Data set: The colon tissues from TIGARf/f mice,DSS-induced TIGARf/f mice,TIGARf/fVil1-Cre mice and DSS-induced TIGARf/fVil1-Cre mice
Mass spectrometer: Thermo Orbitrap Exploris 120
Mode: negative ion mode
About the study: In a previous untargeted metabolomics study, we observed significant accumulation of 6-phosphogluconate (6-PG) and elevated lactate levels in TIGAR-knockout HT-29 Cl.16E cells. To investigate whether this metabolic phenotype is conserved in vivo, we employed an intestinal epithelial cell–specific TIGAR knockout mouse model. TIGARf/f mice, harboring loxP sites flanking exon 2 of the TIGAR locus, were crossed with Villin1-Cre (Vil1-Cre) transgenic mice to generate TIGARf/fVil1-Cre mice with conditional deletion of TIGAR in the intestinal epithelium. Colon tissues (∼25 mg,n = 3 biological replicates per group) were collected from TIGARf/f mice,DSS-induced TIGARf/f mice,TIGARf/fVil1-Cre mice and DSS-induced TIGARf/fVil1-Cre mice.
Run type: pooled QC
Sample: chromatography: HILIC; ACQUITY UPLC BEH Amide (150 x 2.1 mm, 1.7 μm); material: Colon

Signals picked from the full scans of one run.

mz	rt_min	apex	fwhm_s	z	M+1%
76.9700	7.89	4.2e4	5	-	-
102.0278	7.89	3.5e4	3	-	-
88.0404	7.91	2.0e5	3	-	-
78.9189	7.91	4.7e4	3	-	-
129.0193	7.91	4.7e4	3	1	6
112.9992	7.91	4.5e4	3	1	6
136.8917	7.92	2.5e5	3	-	-
71.0139	7.92	2.5e5	5	-	-
88.9880	7.92	2.4e5	2	-	-
135.0299	7.92	2.0e5	2	1	5
94.9806	7.92	1.9e5	26	-	-
97.9595	7.92	1.1e5	2	-	-
75.0088	7.92	1.1e5	8	-	-
135.8948	7.92	9.6e4	3	1	6
138.9802	7.92	9.5e4	3	-	-
103.0037	7.92	8.5e4	9	-	-
158.9391	7.92	8.1e4	4	-	-
111.0200	7.92	7.3e4	12	-	-
105.0193	7.92	7.0e4	2	-	-
122.9758	7.92	6.9e4	2	-	-
87.0087	7.92	6.4e4	19	-	-
79.9574	7.92	5.7e4	2	-	-
74.0248	7.92	5.5e4	5	-	-
118.9421	7.92	5.1e4	4	-	-
128.9017	7.92	5.1e4	2	-	-
76.9700	7.92	4.7e4	6	-	-
104.0128	7.92	4.1e4	4	-	-
126.9049	7.92	3.8e4	6	-	-
138.9707	7.92	3.8e4	3	-	-
111.0088	7.92	3.7e4	4	-	-
114.0197	7.92	3.6e4	8	1	5
106.0285	7.92	3.4e4	3	-	-
135.0424	7.93	1.6e5	5	-	-
73.0295	7.93	1.4e5	5	-	-
80.0016	7.93	1.3e5	5	-	-
121.0158	7.93	9.8e4	5	-	-
112.0153	7.93	8.9e4	8	1	4
118.0160	7.93	7.8e4	5	1	11
109.0156	7.93	7.7e4	15	-	-
117.0209	7.93	7.5e4	5	1	7
